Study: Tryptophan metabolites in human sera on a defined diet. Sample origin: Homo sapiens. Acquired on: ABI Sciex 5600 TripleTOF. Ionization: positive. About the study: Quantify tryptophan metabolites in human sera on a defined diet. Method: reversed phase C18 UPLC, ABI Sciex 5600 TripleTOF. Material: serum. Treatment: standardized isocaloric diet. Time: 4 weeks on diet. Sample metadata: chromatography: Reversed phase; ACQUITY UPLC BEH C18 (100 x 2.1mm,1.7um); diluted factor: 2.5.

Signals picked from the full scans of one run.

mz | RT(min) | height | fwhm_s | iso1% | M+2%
351.347 | 9.05 | 9.3e1 | 62 | - | -
285.206 | 9.05 | 8.7e1 | 18 | - | -
270.310 | 9.05 | 8.0e1 | 48 | - | -
245.916 | 9.05 | 8.0e1 | 18 | - | -
100.942 | 9.05 | 6.1e1 | 18 | - | -
81.943 | 9.05 | 5.6e1 | 28 | - | -
225.938 | 9.05 | 5.6e1 | 11 | - | -
147.131 | 9.09 | 7.7e2 | 9 | - | -
115.974 | 9.09 | 7.0e2 | 25 | - | -
240.185 | 9.09 | 5.4e2 | 12 | - | -
126.974 | 9.09 | 5.3e2 | 48 | - | -
99.977 | 9.09 | 3.8e2 | 23 | - | -
208.966 | 9.09 | 3.7e2 | 48 | - | -
279.125 | 9.09 | 3.6e2 | 14 | - | -
95.093 | 9.09 | 3.0e2 | 9 | - | -
195.120 | 9.09 | 2.6e2 | 18 | - | -
297.200 | 9.09 | 2.5e2 | 32 | - | -
150.143 | 9.09 | 2.5e2 | 18 | - | -
110.019 | 9.09 | 2.4e2 | 12 | - | -
274.118 | 9.09 | 2.3e2 | 16 | - | -
128.981 | 9.09 | 2.2e2 | 23 | - | -
224.095 | 9.09 | 2.2e2 | 23 | - | -
105.079 | 9.09 | 2.0e2 | 11 | - | -
110.970 | 9.09 | 1.8e2 | 25 | - | -
102.101 | 9.09 | 1.7e2 | 16 | - | -
187.079 | 9.09 | 1.6e2 | 30 | - | -
186.243 | 9.09 | 1.6e2 | 11 | - | -
99.956 | 9.09 | 1.6e2 | 18 | - | -
123.128 | 9.09 | 1.4e2 | 25 | - | -
207.123 | 9.09 | 1.4e2 | 21 | - | -
70.996 | 9.09 | 1.4e2 | 37 | - | -
100.085 | 9.09 | 1.4e2 | 14 | - | -
221.140 | 9.09 | 1.3e2 | 117 | - | -
155.097 | 9.09 | 1.1e2 | 16 | - | -
309.204 | 9.09 | 1.0e2 | 23 | - | -
132.016 | 9.09 | 1.0e2 | 28 | - | -
128.082 | 9.09 | 9.9e1 | 46 | - | -
158.019 | 9.09 | 9.8e1 | 16 | - | -
91.512 | 9.09 | 9.3e1 | 41 | - | -
135.057 | 9.09 | 9.1e1 | 32 | - | -
115.099 | 9.09 | 8.4e1 | 18 | - | -
101.068 | 9.09 | 6.7e1 | 41 | - | -
131.963 | 9.09 | 4.5e1 | 28 | - | -
277.173 | 9.12 | 3.6e2 | 11 | - | -
237.173 | 9.12 | 2.6e2 | 21 | - | -
234.008 | 9.16 | 2.1e2 | 18 | - | -
169.140 | 9.16 | 1.7e2 | 11 | - | -
307.190 | 9.16 | 1.5e2 | 12 | - | -
158.170 | 9.16 | 6.8e1 | 25 | - | -
152.084 | 9.16 | 5.3e1 | 23 | - | -
119.097 | 9.20 | 4.2e2 | 9 | - | -
56.053 | 9.20 | 2.3e2 | 11 | - | -
237.139 | 9.20 | 1.6e2 | 25 | - | -
463.348 | 9.20 | 1.5e2 | 21 | - | -
137.073 | 9.20 | 1.4e2 | 44 | - | -
383.342 | 9.20 | 1.0e2 | 14 | - | -
252.129 | 9.20 | 9.9e1 | 23 | - | -
193.105 | 9.20 | 8.1e1 | 28 | - | -
185.004 | 9.20 | 6.8e1 | 32 | - | -
292.224 | 9.28 | 4.7e2 | 14 | - | -
297.253 | 9.28 | 3.7e2 | 16 | - | -
69.998 | 9.28 | 2.9e2 | 30 | - | -
55.011 | 9.28 | 2.9e2 | 25 | - | -
69.049 | 9.28 | 2.2e2 | 25 | - | -
339.303 | 9.28 | 2.2e2 | 16 | - | -
313.181 | 9.28 | 1.9e2 | 44 | - | -
267.153 | 9.28 | 1.5e2 | 18 | - | -
141.003 | 9.28 | 1.4e2 | 46 | - | -
371.361 | 9.28 | 1.1e2 | 23 | - | -
85.001 | 9.28 | 9.1e1 | 39 | - | -
109.075 | 9.28 | 8.2e1 | 37 | - | -
107.959 | 9.28 | 8.0e1 | 90 | - | -
59.053 | 9.28 | 7.4e1 | 21 | - | -
115.950 | 9.28 | 6.3e1 | 60 | - | -
79.005 | 9.28 | 6.1e1 | 37 | - | -
240.186 | 9.32 | 6.8e2 | 14 | - | -
113.973 | 9.32 | 4.9e2 | 18 | - | -
114.982 | 9.32 | 4.7e2 | 14 | - | -
143.972 | 9.32 | 3.3e2 | 37 | - | -
369.396 | 9.32 | 3.2e2 | 51 | - | -
124.098 | 9.32 | 3.1e2 | 39 | - | -
111.053 | 9.32 | 3.0e2 | 14 | - | -
108.089 | 9.32 | 2.9e2 | 34 | - | -
281.169 | 9.32 | 2.8e2 | 11 | - | -
136.126 | 9.32 | 2.7e2 | 14 | - | -
117.970 | 9.32 | 2.7e2 | 18 | - | -
142.980 | 9.32 | 2.6e2 | 41 | - | -
170.136 | 9.32 | 2.2e2 | 9 | - | -
90.514 | 9.32 | 2.1e2 | 21 | - | -
110.069 | 9.32 | 2.0e2 | 18 | - | -
118.947 | 9.32 | 1.8e2 | 16 | - | -
101.972 | 9.32 | 1.7e2 | 44 | - | -
104.018 | 9.32 | 1.4e2 | 25 | - | -
94.073 | 9.32 | 1.3e2 | 23 | - | -
97.073 | 9.32 | 1.1e2 | 28 | - | -
84.951 | 9.32 | 1.0e2 | 11 | - | -
133.942 | 9.32 | 9.6e1 | 48 | - | -
138.000 | 9.32 | 8.7e1 | 18 | - | -
102.022 | 9.32 | 8.3e1 | 25 | - | -
86.103 | 9.32 | 5.4e1 | 57 | - | -
195.159 | 9.35 | 4.9e2 | 9 | - | -
177.146 | 9.35 | 2.5e2 | 9 | - | -
392.335 | 9.35 | 1.4e2 | 76 | - | -
325.200 | 9.35 | 1.4e2 | 23 | - | -
135.130 | 9.35 | 1.2e2 | 32 | - | -
87.945 | 9.35 | 7.6e1 | 25 | - | -
99.052 | 9.35 | 6.8e1 | 41 | - | -
184.905 | 9.35 | 6.6e1 | 23 | - | -
96.052 | 9.35 | 5.4e1 | 18 | - | -
125.974 | 9.39 | 2.4e2 | 14 | - | -
167.934 | 9.39 | 1.5e2 | 99 | - | -
171.016 | 9.39 | 1.2e2 | 23 | - | -
164.161 | 9.39 | 1.2e2 | 16 | - | -
268.134 | 9.39 | 1.1e2 | 25 | - | -
102.962 | 9.39 | 1.0e2 | 34 | - | -
123.109 | 9.39 | 7.6e1 | 30 | - | -
82.019 | 9.39 | 4.7e1 | 32 | - | -
115.049 | 9.43 | 6.7e2 | 12 | - | -
87.052 | 9.43 | 3.5e2 | 7 | - | -
183.121 | 9.43 | 2.2e2 | 18 | - | -
241.171 | 9.43 | 2.1e2 | 34 | - | -
209.140 | 9.47 | 4.6e2 | 16 | - | -
315.216 | 9.47 | 3.3e2 | 18 | - | -
271.238 | 9.47 | 2.7e2 | 16 | - | -
172.010 | 9.47 | 1.7e2 | 16 | - | -
243.911 | 9.47 | 8.9e1 | 30 | - | -
241.911 | 9.47 | 8.7e1 | 21 | - | -
274.122 | 9.51 | 9.3e1 | 57 | - | -
120.091 | 9.51 | 7.1e1 | 23 | - | -
251.194 | 9.51 | 6.6e1 | 16 | - | -
158.133 | 9.51 | 6.5e1 | 21 | - | -
83.946 | 9.51 | 6.3e1 | 28 | - | -
123.065 | 9.55 | 2.7e2 | 11 | - | -
171.098 | 9.55 | 1.3e2 | 11 | - | -
75.951 | 9.55 | 7.8e1 | 14 | - | -
341.235 | 9.58 | 6.1e2 | 14 | - | -
387.250 | 9.58 | 1.3e2 | 11 | - | -
253.207 | 9.58 | 7.2e1 | 25 | - | -
177.110 | 9.58 | 7.1e1 | 11 | - | -
158.097 | 9.58 | 5.5e1 | 25 | - | -
232.162 | 9.62 | 5.0e2 | 7 | - | -
251.155 | 9.62 | 2.6e2 | 11 | - | -
239.119 | 9.62 | 2.0e2 | 16 | - | -
313.198 | 9.62 | 1.8e2 | 14 | - | -
211.154 | 9.62 | 1.4e2 | 23 | - | -
279.127 | 9.62 | 1.4e2 | 32 | - | -
252.130 | 9.62 | 1.3e2 | 16 | - | -
203.075 | 9.62 | 1.2e2 | 16 | - | -
369.234 | 9.62 | 1.1e2 | 18 | - | -
237.134 | 9.62 | 1.1e2 | 16 | - | -
329.234 | 9.62 | 1.0e2 | 11 | - | -
277.176 | 9.62 | 9.4e1 | 28 | - | -
245.109 | 9.62 | 7.1e1 | 16 | - | -
172.116 | 9.62 | 7.1e1 | 37 | - | -
271.293 | 9.62 | 5.0e1 | 16 | - | -
137.108 | 9.66 | 1.3e2 | 9 | - | -
311.183 | 9.66 | 1.3e2 | 23 | - | -
301.177 | 9.66 | 9.3e1 | 16 | - | -
200.149 | 9.66 | 3.9e1 | 18 | - | -
355.151 | 9.70 | 6.4e2 | 25 | 18 | -
315.171 | 9.70 | 4.8e2 | 7 | - | -
111.090 | 9.70 | 4.3e2 | 11 | - | -
207.160 | 9.70 | 3.6e2 | 21 | - | -
218.952 | 9.70 | 7.9e1 | 25 | - | -
328.287 | 9.81 | 5.2e2 | 14 | 28 | -
213.133 | 9.81 | 4.0e2 | 16 | - | -
355.216 | 9.81 | 3.7e2 | 14 | - | -
269.166 | 9.81 | 3.0e2 | 23 | - | -
223.157 | 9.81 | 2.6e2 | 32 | - | -
300.181 | 9.81 | 1.8e2 | 30 | - | -
263.155 | 9.81 | 1.7e2 | 62 | - | -
182.981 | 9.81 | 1.2e2 | 67 | - | -
193.140 | 9.81 | 1.1e2 | 23 | - | -
193.105 | 9.81 | 7.9e1 | 32 | - | -
262.887 | 9.81 | 7.7e1 | 23 | - | -
100.941 | 9.81 | 7.7e1 | 16 | - | -
98.069 | 9.81 | 6.5e1 | 12 | - | -
138.000 | 9.81 | 5.8e1 | 41 | - | -
309.206 | 9.85 | 2.1e2 | 14 | - | -
191.126 | 9.85 | 2.0e2 | 11 | - | -
234.117 | 9.85 | 1.6e2 | 34 | - | -
165.108 | 9.85 | 1.4e2 | 16 | - | -
329.228 | 9.89 | 8.1e2 | 21 | - | -
358.152 | 9.89 | 7.5e2 | 14 | - | -
139.125 | 9.89 | 6.4e2 | 9 | - | -
315.123 | 9.89 | 5.7e2 | 21 | - | -
173.097 | 9.89 | 4.2e2 | 41 | - | -
391.332 | 9.89 | 4.1e2 | 32 | 31 | -
251.157 | 9.89 | 4.0e2 | 9 | - | -
313.180 | 9.89 | 3.4e2 | 28 | 19 | -
393.344 | 9.89 | 3.2e2 | 18 | - | -
190.953 | 9.89 | 3.1e2 | 30 | - | -
193.143 | 9.89 | 2.8e2 | 41 | - | -
389.299 | 9.89 | 2.7e2 | 21 | - | -
121.112 | 9.89 | 2.6e2 | 21 | - | -
149.108 | 9.89 | 2.6e2 | 18 | - | -
265.172 | 9.89 | 2.3e2 | 21 | - | -
337.198 | 9.89 | 2.3e2 | 11 | - | -
167.124 | 9.89 | 2.1e2 | 39 | - | -
302.177 | 9.89 | 1.9e2 | 46 | - | -
